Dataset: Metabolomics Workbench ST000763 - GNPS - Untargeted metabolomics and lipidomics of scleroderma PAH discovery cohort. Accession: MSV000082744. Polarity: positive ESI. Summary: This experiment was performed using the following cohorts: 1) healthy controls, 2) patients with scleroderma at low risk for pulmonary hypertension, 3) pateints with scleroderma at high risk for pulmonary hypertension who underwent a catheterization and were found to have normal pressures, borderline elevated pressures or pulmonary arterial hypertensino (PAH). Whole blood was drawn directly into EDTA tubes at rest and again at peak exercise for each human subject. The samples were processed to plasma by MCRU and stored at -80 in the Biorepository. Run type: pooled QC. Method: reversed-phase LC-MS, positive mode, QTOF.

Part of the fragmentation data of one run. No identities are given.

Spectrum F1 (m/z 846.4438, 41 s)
119.086 ... 10
135.080 ... 2
281.140 ... 5
415.212 ... 100
432.235 ... 52
846.441 ... 25

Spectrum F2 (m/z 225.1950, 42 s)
55.062 ... 5
57.072 ... 2
61.038 ... 8
77.044 ... 5
83.002 ... 5
100.113 ... 7
102.131 ... 6
105.959 ... 6
137.096 ... 4
138.059 ... 2
141.101 ... 1
143.115 ... 3
153.073 ... 5
153.129 ... 5
165.003 ... 8
165.068 ... 15
183.098 ... 4
183.114 ... 10
183.139 ... 3
197.098 ... 24
209.030 ... 6
225.198 ... 100

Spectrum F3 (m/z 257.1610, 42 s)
81.069 ... 2
89.034 ... 5
98.975 ... 25
106.034 ... 3
131.081 ... 7
135.115 ... 3
152.928 ... 5
153.130 ... 5
156.063 ... 5
164.083 ... 2
171.121 ... 2
173.129 ... 36
196.923 ... 2
196.952 ... 42
201.096 ... 2
215.131 ... 2
239.138 ... 2
239.177 ... 6
240.147 ... 6
257.158 ... 100

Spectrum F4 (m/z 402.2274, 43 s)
88.113 ... 100
321.233 ... 6
385.208 ... 2
385.294 ... 2
402.229 ... 49

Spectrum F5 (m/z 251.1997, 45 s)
121.026 ... 7
149.022 ... 100
177.054 ... 17
205.085 ... 7
205.122 ... 3
205.165 ... 3
209.109 ... 5
209.124 ... 5
209.180 ... 3
233.133 ... 2

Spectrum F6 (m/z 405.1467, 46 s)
105.073 ... 37
106.072 ... 8
121.064 ... 10
175.014 ... 9
241.018 ... 7
256.953 ... 11
262.119 ... 4
267.128 ... 4
288.928 ... 5
302.029 ... 6
322.222 ... 8
323.168 ... 7
343.221 ... 5
344.992 ... 9
346.017 ... 15
346.026 ... 8
361.007 ... 12
361.240 ... 17
369.278 ... 6
370.163 ... 5
388.187 ... 100
405.146 ... 60

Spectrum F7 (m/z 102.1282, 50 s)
53.005 ... 1
57.071 ... 1
58.068 ... 2
60.048 ... 44
60.084 ... 23
74.099 ... 2
102.130 ... 100

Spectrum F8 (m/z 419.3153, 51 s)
89.117 ... 2
143.154 ... 66
147.115 ... 5
149.023 ... 46
236.140 ... 12
237.089 ... 6
239.133 ... 74
293.171 ... 17
299.157 ... 42
299.180 ... 21
316.209 ... 14
336.183 ... 29
359.204 ... 34
373.316 ... 31
383.292 ... 4
384.261 ... 16
401.289 ... 28
419.310 ... 100

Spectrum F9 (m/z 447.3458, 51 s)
59.066 ... 6
317.252 ... 3
364.235 ... 2
364.250 ... 6
364.275 ... 9
365.136 ... 89
387.242 ... 6
387.319 ... 3
401.333 ... 22
405.209 ... 4
406.236 ... 3
411.250 ... 6
411.320 ... 10
429.283 ... 8
429.331 ... 44
430.224 ... 8
430.278 ... 14
447.344 ... 100

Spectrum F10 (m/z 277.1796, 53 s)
93.074 ... 5
98.976 ... 91
133.065 ... 3
135.077 ... 6
156.935 ... 9
156.942 ... 3
157.017 ... 100
157.067 ... 5
158.013 ... 28
158.994 ... 6
159.004 ... 12
161.095 ... 35
203.102 ... 3
203.111 ... 4
217.037 ... 32
217.065 ... 5
217.075 ... 11
217.114 ... 7
219.035 ... 7
219.143 ... 17
221.114 ... 45
277.178 ... 54

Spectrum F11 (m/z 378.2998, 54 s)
60.082 ... 3
88.113 ... 3
102.129 ... 100
185.083 ... 2
256.966 ... 26
257.971 ... 10
279.088 ... 7
283.028 ... 3
295.158 ... 5
295.216 ... 2
361.302 ... 7
378.298 ... 40

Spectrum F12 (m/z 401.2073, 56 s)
59.063 ... 71
88.112 ... 99
89.116 ... 27
239.140 ... 4
240.125 ... 3
296.965 ... 12
335.119 ... 2
401.206 ... 100

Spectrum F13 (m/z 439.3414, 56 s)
88.110 ... 5
97.077 ... 3
201.170 ... 7
214.950 ... 19
316.985 ... 19
321.141 ... 5
361.314 ... 5
421.341 ... 100
439.347 ... 32

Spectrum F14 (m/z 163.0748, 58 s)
51.026 ... 10
77.040 ... 69
102.094 ... 4
103.098 ... 8
105.033 ... 100
120.079 ... 7
163.076 ... 76

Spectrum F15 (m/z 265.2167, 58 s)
81.072 ... 9
84.993 ... 9
85.065 ... 12
93.072 ... 19
95.091 ... 19
103.008 ... 42
105.072 ... 10
121.102 ... 18
144.999 ... 47
145.054 ... 33
149.024 ... 74
159.116 ... 16
163.017 ... 8
173.128 ... 13
180.112 ... 17
189.159 ... 24
205.082 ... 35
205.100 ... 14
205.115 ... 9
229.205 ... 19
247.198 ... 35
265.214 ... 100

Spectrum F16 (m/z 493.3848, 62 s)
147.115 ... 6
251.039 ... 21
256.284 ... 6
256.306 ... 34
308.111 ... 14
335.125 ... 29
364.177 ... 36
457.369 ... 49
475.361 ... 17
475.374 ... 6
476.302 ... 44
493.391 ... 100

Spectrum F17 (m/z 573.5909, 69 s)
184.073 ... 4
256.300 ... 100
257.304 ... 59
258.307 ... 23
270.315 ... 7
511.593 ... 2

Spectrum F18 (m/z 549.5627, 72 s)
184.074 ... 16
185.076 ... 4
256.300 ... 100
257.303 ... 10
258.308 ... 5
549.565 ... 42

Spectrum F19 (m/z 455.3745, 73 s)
104.105 ... 2
256.296 ... 36
257.295 ... 11
319.256 ... 7
319.275 ... 12
321.282 ... 8
377.340 ... 37
383.326 ... 17
384.337 ... 4
391.357 ... 50
395.351 ... 73
395.378 ... 15
401.337 ... 75
401.355 ... 44
419.325 ... 32
419.352 ... 100
437.278 ... 14
437.299 ... 14
437.356 ... 9
438.197 ... 37
455.370 ... 78

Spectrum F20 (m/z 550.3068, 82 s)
59.063 ... 8
104.109 ... 7
119.050 ... 7
119.088 ... 30
184.074 ... 68
185.082 ... 19
186.074 ... 23
262.076 ... 5
265.110 ... 11
361.265 ... 7
367.276 ... 5
387.273 ... 6
483.266 ... 32
489.229 ... 21
491.276 ... 62
499.212 ... 9
507.248 ... 68
515.371 ... 13
533.250 ... 100
533.381 ... 13
542.301 ... 5
542.332 ... 14

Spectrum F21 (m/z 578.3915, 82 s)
104.108 ... 2
184.073 ... 11
502.328 ... 6
520.339 ... 100
578.391 ... 16

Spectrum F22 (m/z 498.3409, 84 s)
86.096 ... 1
125.000 ... 2
184.075 ... 38
185.078 ... 18
186.078 ... 13
480.338 ... 4
498.346 ... 100

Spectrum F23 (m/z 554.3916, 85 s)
184.074 ... 40
413.268 ... 7
478.331 ... 4
496.339 ... 100
519.403 ... 5
537.420 ... 3
554.388 ... 15

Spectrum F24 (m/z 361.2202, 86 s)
69.004 ... 2
98.976 ... 2
111.008 ... 13
129.019 ... 76
139.004 ... 17
157.012 ... 5
164.076 ... 9
185.081 ... 100
213.074 ... 8
240.987 ... 21
259.000 ... 3
259.153 ... 56
287.154 ... 8
301.068 ... 7
301.197 ... 3
301.214 ... 4
343.266 ... 3
361.222 ... 71

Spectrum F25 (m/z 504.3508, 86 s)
60.083 ... 4
100.115 ... 3
101.110 ... 6
102.129 ... 100
185.077 ... 3
363.294 ... 8
445.238 ... 2
487.323 ... 3
487.363 ... 2
504.351 ... 85

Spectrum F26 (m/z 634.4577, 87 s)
89.065 ... 1
121.068 ... 1
133.088 ... 3
177.113 ... 2
184.072 ... 4
232.142 ... 1
247.199 ... 1
247.210 ... 1
291.231 ... 6
335.262 ... 1
425.224 ... 3
491.288 ... 2
518.314 ... 3
529.365 ... 2
546.364 ... 4
547.357 ... 7
572.173 ... 1
589.443 ... 1
617.176 ... 12
617.419 ... 17
617.447 ... 2
634.450 ... 100

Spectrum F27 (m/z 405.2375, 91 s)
111.010 ... 10
129.018 ... 41
130.023 ... 22
131.026 ... 19
139.003 ... 29
140.006 ... 15
141.005 ... 14
157.013 ... 13
158.017 ... 11
159.019 ... 13
185.081 ... 35
186.084 ... 29
187.085 ... 36
219.037 ... 11
259.155 ... 12
260.156 ... 16
261.160 ... 26
275.102 ... 14
330.163 ... 12
331.165 ... 53
363.227 ... 24
405.238 ... 100

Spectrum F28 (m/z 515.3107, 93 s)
86.100 ... 2
104.109 ... 9
162.947 ... 2
184.074 ... 2
236.990 ... 1
240.108 ... 2
281.252 ... 1
290.934 ... 2
295.197 ... 2
313.276 ... 4
316.947 ... 1
419.194 ... 3
431.189 ... 7
444.381 ... 1
470.376 ... 1
475.219 ... 3
476.778 ... 2
478.254 ... 4
478.329 ... 16
485.776 ... 5
513.674 ... 1
515.312 ... 100

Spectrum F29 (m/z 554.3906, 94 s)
104.109 ... 3
184.074 ... 14
478.330 ... 8
496.339 ... 100
554.394 ... 13

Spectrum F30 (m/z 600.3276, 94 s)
104.107 ... 4
133.087 ... 6
177.116 ... 3
313.277 ... 6
346.026 ... 3
415.255 ... 9
437.207 ... 25
459.250 ... 45
497.216 ... 4
499.357 ... 3
518.320 ... 100
540.304 ... 17
583.449 ... 5
600.329 ... 72

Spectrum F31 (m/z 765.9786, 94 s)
459.245 ... 30
518.319 ... 100
519.326 ... 6
765.987 ... 25

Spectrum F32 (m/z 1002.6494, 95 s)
104.110 ... 1
459.241 ... 1
478.322 ... 1
496.341 ... 8
497.344 ... 1
510.361 ... 1
518.318 ... 4
534.295 ... 5
599.443 ... 1
754.996 ... 1
924.542 ... 1
991.668 ... 14
999.428 ... 1
1002.653 ... 100

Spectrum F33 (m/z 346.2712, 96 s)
98.985 ... 23
145.095 ... 3
147.113 ... 2
174.993 ... 19
176.989 ... 10
196.039 ... 5
214.046 ... 5
242.007 ... 2
251.001 ... 10
253.000 ... 14
253.017 ... 3
256.021 ... 4
258.040 ... 3
284.020 ... 8
286.002 ... 2
302.027 ... 12
328.008 ... 4
329.003 ... 62
329.087 ... 7
329.232 ... 3
329.275 ... 3
346.276 ... 100

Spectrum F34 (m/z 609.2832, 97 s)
86.097 ... 2
104.109 ... 9
184.072 ... 14
311.030 ... 2
434.156 ... 5
446.168 ... 2
478.331 ... 11
490.187 ... 5
493.234 ... 23
496.333 ... 2
504.343 ... 3
522.354 ... 70
549.110 ... 2
549.258 ... 29
574.450 ... 8
592.462 ... 5
609.282 ... 100

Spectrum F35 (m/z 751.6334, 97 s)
256.300 ... 72
496.335 ... 6
518.317 ... 3
522.350 ... 2
528.317 ... 4
528.825 ... 2
692.296 ... 2
751.632 ... 100

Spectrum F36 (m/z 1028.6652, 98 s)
104.108 ... 1
459.244 ... 2
496.341 ... 8
518.321 ... 25
519.328 ... 4
522.354 ... 3
534.297 ... 7
535.288 ... 2
544.338 ... 4
545.336 ... 1
560.307 ... 5
865.364 ... 2
865.407 ... 1
968.486 ... 2
991.679 ... 2
1013.653 ... 3
1014.678 ... 1
1015.665 ... 2
1017.648 ... 2
1017.678 ... 5
1018.677 ... 1
1028.669 ... 100

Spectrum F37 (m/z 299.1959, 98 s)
57.072 ... 1
88.113 ... 1
93.071 ... 1
96.949 ... 3
126.102 ... 1
130.938 ... 16
133.098 ... 2
153.017 ... 2
180.978 ... 3
187.001 ... 23
198.125 ... 1
217.097 ... 2
243.066 ... 8
257.150 ... 1
257.198 ... 1
263.234 ... 1
281.183 ... 1
281.250 ... 1
282.171 ... 1
282.182 ... 1
283.045 ... 2
299.195 ... 100

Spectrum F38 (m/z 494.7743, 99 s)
104.110 ... 11
184.069 ... 74
256.299 ... 50
257.304 ... 52
375.159 ... 11
375.183 ... 100
385.264 ... 11
431.177 ... 23
431.200 ... 23
432.191 ... 68
464.265 ... 35
477.299 ... 12
477.386 ... 45
478.308 ... 12

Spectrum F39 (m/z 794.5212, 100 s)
104.109 ... 4
184.074 ... 4
437.211 ... 13
459.247 ... 13
485.261 ... 4
496.340 ... 4
497.338 ... 3
518.318 ... 56
522.342 ... 2
522.365 ... 3
523.367 ... 3
540.299 ... 6
540.328 ... 3
544.338 ... 13
545.335 ... 6
631.166 ... 5
675.211 ... 4
734.294 ... 7
734.370 ... 4
758.431 ... 2
762.967 ... 3
794.522 ... 100

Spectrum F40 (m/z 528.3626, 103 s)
104.109 ... 3
161.018 ... 2
279.230 ... 1
289.267 ... 1
339.290 ... 4
345.293 ... 1
387.292 ... 4
425.263 ... 4
469.289 ... 37
475.384 ... 1
510.297 ... 2
511.397 ... 1
528.362 ... 100

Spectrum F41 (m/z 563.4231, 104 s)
247.167 ... 2
339.250 ... 28
503.280 ... 1
504.246 ... 2
561.628 ... 1
563.427 ... 100

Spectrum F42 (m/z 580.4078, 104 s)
104.108 ... 2
184.073 ... 12
504.342 ... 7
522.355 ... 100
580.407 ... 17

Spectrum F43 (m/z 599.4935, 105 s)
59.064 ... 15
184.076 ... 1
284.334 ... 1
446.206 ... 1
510.342 ... 2
511.360 ... 1
512.360 ... 1
539.293 ... 1
541.372 ... 3
541.412 ... 1
544.323 ... 1
546.373 ... 1
564.429 ... 1
564.442 ... 1
581.354 ... 1
581.447 ... 1
582.456 ... 2
599.496 ... 100

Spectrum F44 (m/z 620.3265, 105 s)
86.096 ... 1
104.109 ... 3
162.947 ... 1
184.074 ... 10
236.985 ... 1
296.061 ... 1
321.212 ... 3
445.203 ... 3
457.204 ... 4
501.230 ... 3
504.276 ... 7
508.759 ... 1
522.351 ... 1
544.332 ... 1
560.304 ... 11
620.323 ... 100

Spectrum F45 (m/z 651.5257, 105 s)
59.063 ... 10
184.074 ... 4
185.079 ... 1
284.331 ... 1
349.208 ... 2
463.215 ... 1
485.259 ... 1
522.350 ... 3
523.345 ... 3
544.331 ... 1
550.342 ... 1
564.419 ... 1
591.346 ... 1
592.128 ... 1
593.489 ... 2
616.478 ... 1
634.405 ... 1
651.533 ... 100

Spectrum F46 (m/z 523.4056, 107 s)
86.098 ... 4
104.108 ... 23
105.111 ... 6
125.000 ... 6
184.074 ... 100
185.077 ... 29
258.110 ... 3
340.292 ... 6
446.276 ... 3
505.350 ... 59
521.692 ... 4

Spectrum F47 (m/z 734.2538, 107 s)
184.074 ... 3
616.175 ... 100
617.181 ... 2
638.161 ... 16
674.112 ... 2
674.181 ... 3
674.222 ... 20
674.261 ... 5
734.250 ... 4

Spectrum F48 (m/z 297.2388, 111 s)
55.058 ... 7
84.079 ... 9
95.083 ... 28
101.112 ... 5
110.023 ... 10
127.086 ... 22
149.027 ... 18
150.026 ... 41
154.091 ... 6
154.102 ... 12
155.079 ... 18
169.120 ... 47
210.160 ... 42
214.156 ... 28
219.208 ... 7
248.991 ... 8
255.131 ... 100
279.235 ... 40
280.166 ... 24
280.181 ... 16
280.188 ... 40

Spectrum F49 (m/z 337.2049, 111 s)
112.987 ... 7
122.974 ... 9
124.990 ... 9
151.006 ... 8
153.033 ... 6
156.976 ... 5
170.993 ... 22
182.994 ... 5
185.014 ... 5
201.049 ... 6
211.031 ... 8
239.045 ... 5
252.129 ... 5
254.145 ... 10
254.177 ... 7
279.093 ... 31
319.196 ... 100
319.312 ... 11
320.276 ... 6
320.304 ... 5
335.149 ... 15
337.204 ... 8

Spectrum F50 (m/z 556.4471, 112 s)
89.063 ... 7
133.088 ... 9
223.169 ... 11
241.183 ... 8
279.239 ... 9
281.248 ... 5
297.243 ... 6
355.069 ... 5
371.212 ... 10
371.230 ... 42
391.350 ... 7
405.368 ... 9
485.401 ... 15
493.351 ... 5
497.315 ... 8
498.269 ... 11
503.406 ... 30
511.342 ... 12
511.359 ... 17
521.418 ... 66
539.425 ... 71
556.444 ... 100

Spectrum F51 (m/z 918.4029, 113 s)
521.139 ... 5
594.164 ... 11
637.161 ... 2
638.157 ... 82
656.163 ... 5
918.396 ... 100

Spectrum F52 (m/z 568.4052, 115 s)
104.108 ... 2
184.074 ... 12
492.344 ... 7
510.356 ... 100
568.407 ... 14

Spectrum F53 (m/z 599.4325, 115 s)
59.063 ... 6
184.076 ... 5
319.195 ... 100
435.259 ... 2
492.332 ... 2
494.352 ... 3
510.357 ... 4
511.363 ... 5
512.355 ... 19
512.376 ... 4

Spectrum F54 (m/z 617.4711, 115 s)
104.108 ... 1
473.265 ... 7
498.141 ... 3
499.137 ... 1
499.158 ... 1
518.259 ... 1
532.337 ... 18
558.159 ... 5
558.291 ... 1
599.462 ... 4
617.469 ... 100

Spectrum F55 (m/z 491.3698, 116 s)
59.063 ... 1
100.113 ... 2
211.129 ... 13
239.158 ... 4
275.187 ... 1
303.233 ... 5
403.355 ... 2
408.227 ... 2
491.367 ... 100

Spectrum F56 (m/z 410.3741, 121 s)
57.072 ... 8
59.063 ... 41
71.089 ... 9
151.076 ... 17
152.080 ... 9
163.076 ... 10
165.092 ... 19
166.096 ... 13
177.091 ... 11
178.099 ... 12
179.107 ... 7
191.106 ... 10
192.108 ... 9
206.124 ... 7
248.173 ... 8
266.185 ... 10
294.213 ... 8
322.246 ... 12
374.308 ... 14
375.246 ... 7
392.323 ... 20
410.375 ... 100

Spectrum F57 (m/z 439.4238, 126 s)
59.062 ... 6
88.114 ... 45
133.089 ... 10
133.097 ... 4
195.130 ... 4
239.147 ... 6
239.159 ... 12
240.151 ... 16
319.193 ... 100
327.307 ... 7
352.321 ... 5
379.127 ... 5
379.216 ... 29
394.260 ... 3
403.354 ... 5
404.307 ... 10
404.331 ... 11
422.258 ... 3
422.340 ... 8
422.356 ... 40
439.421 ... 60

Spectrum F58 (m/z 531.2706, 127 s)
117.067 ... 3
119.086 ... 40
133.061 ... 2
133.068 ... 4
217.122 ... 1
235.144 ... 3
243.106 ... 1
263.135 ... 7
307.123 ... 4
342.302 ... 3
348.308 ... 1
395.191 ... 2
397.203 ... 8
411.175 ... 2
448.215 ... 1
469.327 ... 3
471.290 ... 2
472.297 ... 21
487.268 ... 2
495.342 ... 4
531.273 ... 100

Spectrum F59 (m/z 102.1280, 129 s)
58.068 ... 2
60.048 ... 50
60.084 ... 23
74.098 ... 3
102.129 ... 100

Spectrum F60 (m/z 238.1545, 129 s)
84.083 ... 15
85.047 ... 4
137.037 ... 7
137.073 ... 7
154.058 ... 5
179.081 ... 10
196.924 ... 20
221.131 ... 23
221.154 ... 6
238.151 ... 100

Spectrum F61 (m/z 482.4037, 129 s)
89.062 ... 8
104.108 ... 9
133.090 ... 9
177.115 ... 13
184.072 ... 6
223.058 ... 10
225.060 ... 10
283.050 ... 26
283.175 ... 25
297.087 ... 10
297.156 ... 13
341.306 ... 30
362.237 ... 19
373.102 ... 9
377.222 ... 6
378.236 ... 10
422.278 ... 7
447.337 ... 10
464.304 ... 5
465.131 ... 14
465.375 ... 71
482.401 ... 100

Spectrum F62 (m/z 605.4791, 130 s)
59.063 ... 10
184.073 ... 4
342.322 ... 4
485.309 ... 2
487.310 ... 3
488.283 ... 7
491.415 ... 2
508.424 ... 2
509.317 ... 2
545.321 ... 2
545.401 ... 3
546.343 ... 2
547.350 ... 9
547.365 ... 2
567.403 ... 3
569.420 ... 4
587.413 ... 2
587.434 ... 4
587.461 ... 4
588.393 ... 2
588.445 ... 3
605.480 ... 100

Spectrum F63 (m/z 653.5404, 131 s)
59.063 ... 11
184.072 ... 4
185.076 ... 1
295.194 ... 5
296.193 ... 5
355.221 ... 1
533.346 ... 2
535.443 ... 2
551.417 ... 3
551.443 ... 2
552.437 ... 12
573.414 ... 1
593.259 ... 1
593.320 ... 1
593.380 ... 4
593.403 ... 3
593.436 ... 5
593.494 ... 3
617.404 ... 2
633.418 ... 2
651.465 ... 2
653.544 ... 100
